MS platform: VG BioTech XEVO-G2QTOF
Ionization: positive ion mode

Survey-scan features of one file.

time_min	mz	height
5.60	169.1	1.8e2
5.86	470.2	7.7e1
